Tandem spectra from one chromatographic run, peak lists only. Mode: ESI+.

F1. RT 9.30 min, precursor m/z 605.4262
87.047  73%;
99.084  33%;
108.090  60%;
115.078  54%;
117.094  100%;
133.089  69%;
157.125  40%;
175.134  70%;
233.177  56%;
305.160  61%;
331.214  48%;
363.201  55%;
371.244  44%;
389.253  98%;
421.242  44%;
447.292  88%;
479.285  44%;
505.334  87%;
537.325  69%;
563.381  40%;
595.365  71%;
603.404  69%

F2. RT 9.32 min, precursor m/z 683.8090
87.048  69%;
99.083  40%;
115.080  57%;
117.093  100%;
133.089  79%;
157.124  54%;
175.137  46%;
177.115  34%;
233.175  44%;
313.197  29%;
405.244  29%;
447.282  38%;
505.326  48%;
623.394  39%;
628.768  46%;
629.099  42%;
629.418  41%;
680.458  28%;
680.768  63%;
681.098  54%;
681.437  62%;
681.710  37%

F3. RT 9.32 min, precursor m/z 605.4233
87.048  41%;
99.083  40%;
108.091  37%;
115.080  44%;
117.095  96%;
133.089  72%;
157.126  64%;
175.135  67%;
177.115  33%;
233.179  35%;
305.165  42%;
363.199  43%;
389.256  75%;
421.238  49%;
447.294  100%;
448.296  53%;
505.334  70%;
537.327  48%;
551.336  39%;
563.373  51%;
595.372  33%;
603.401  67%

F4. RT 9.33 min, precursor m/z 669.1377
87.050  57%;
89.063  52%;
99.083  48%;
115.078  46%;
117.095  100%;
133.089  70%;
157.126  47%;
175.136  40%;
177.115  51%;
233.175  38%;
349.184  26%;
363.200  26%;
389.252  41%;
391.232  26%;
435.262  32%;
447.285  48%;
505.325  28%;
563.372  26%;
609.379  32%;
666.089  56%;
666.429  74%;
666.763  57%

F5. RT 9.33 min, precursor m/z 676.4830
87.048  11%;
89.064  10%;
99.083  9%;
115.078  6%;
117.094  29%;
133.090  18%;
157.124  7%;
175.137  11%;
233.178  11%;
347.203  6%;
389.255  9%;
419.258  6%;
447.296  10%;
505.338  7%;
563.381  6%;
654.100  9%;
673.090  7%;
673.435  100%;
673.769  100%;
674.104  64%;
674.442  30%;
674.776  11%

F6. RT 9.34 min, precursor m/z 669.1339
87.048  47%;
89.063  34%;
99.085  33%;
115.078  45%;
117.094  100%;
133.089  62%;
157.124  36%;
175.135  74%;
177.115  26%;
377.216  28%;
389.249  25%;
391.235  23%;
435.262  21%;
463.290  22%;
505.315  24%;
563.377  28%;
611.364  28%;
653.403  28%;
666.093  59%;
666.427  33%;
666.762  30%;
667.421  27%

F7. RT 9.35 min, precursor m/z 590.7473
87.048  38%;
99.085  22%;
115.078  31%;
117.094  83%;
133.090  22%;
157.126  31%;
175.136  41%;
233.179  27%;
313.198  34%;
319.179  24%;
331.211  28%;
389.256  39%;
435.259  32%;
447.296  86%;
493.298  32%;
505.335  45%;
551.342  23%;
563.377  23%;
587.884  51%;
588.130  100%;
588.382  66%;
588.633  45%

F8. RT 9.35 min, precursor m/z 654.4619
87.048  35%;
89.064  35%;
99.084  49%;
108.091  30%;
115.079  63%;
117.094  97%;
133.090  72%;
157.124  84%;
175.137  100%;
177.115  36%;
363.165  33%;
371.243  34%;
389.253  42%;
447.287  57%;
479.286  33%;
541.331  36%;
609.390  31%;
621.426  38%;
651.416  79%;
651.751  100%;
652.088  45%;
652.423  45%

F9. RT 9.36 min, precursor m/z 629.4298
87.047  53%;
99.084  46%;
108.091  51%;
115.078  81%;
117.094  100%;
133.089  65%;
157.127  55%;
175.135  99%;
233.179  45%;
299.063  33%;
313.205  43%;
331.206  44%;
355.071  39%;
389.248  79%;
447.297  88%;
468.283  33%;
505.332  63%;
563.385  43%;
605.403  32%;
606.075  33%;
626.420  50%;
626.674  38%

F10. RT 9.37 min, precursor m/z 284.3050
70.070  33%;
84.085  100%;
98.096  23%;
220.871  24%;
266.284  52%

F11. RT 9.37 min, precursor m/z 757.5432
87.048  26%;
99.083  41%;
115.079  32%;
117.094  100%;
133.090  24%;
157.107  23%;
157.124  37%;
175.135  69%;
186.128  30%;
233.177  29%;
389.248  45%;
447.296  61%;
448.294  20%;
505.335  59%;
563.377  35%;
564.375  18%;
621.420  37%;
679.467  35%;
698.127  35%;
698.462  29%;
698.806  28%;
755.483  20%

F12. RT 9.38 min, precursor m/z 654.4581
87.048  57%;
99.086  27%;
115.078  29%;
117.095  100%;
133.089  41%;
157.125  35%;
175.135  62%;
233.176  51%;
313.199  23%;
389.252  40%;
393.210  34%;
407.225  29%;
419.256  26%;
447.290  48%;
505.333  34%;
563.376  26%;
567.337  29%;
623.403  29%;
625.379  33%;
651.419  50%;
651.744  34%;
652.080  24%

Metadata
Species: Mus musculus
Acquired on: impact
Study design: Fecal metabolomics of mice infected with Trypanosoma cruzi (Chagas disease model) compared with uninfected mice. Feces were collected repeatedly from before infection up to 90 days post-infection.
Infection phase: post
Time: day 3 post-infection
Latitude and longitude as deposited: 32.84 N, 117.26 W
Material: feces
Treatment: uninfected control
Health: healthy
Extract: 50% methanol
Method: LC-MS C18 positive ESI, maXis Impact
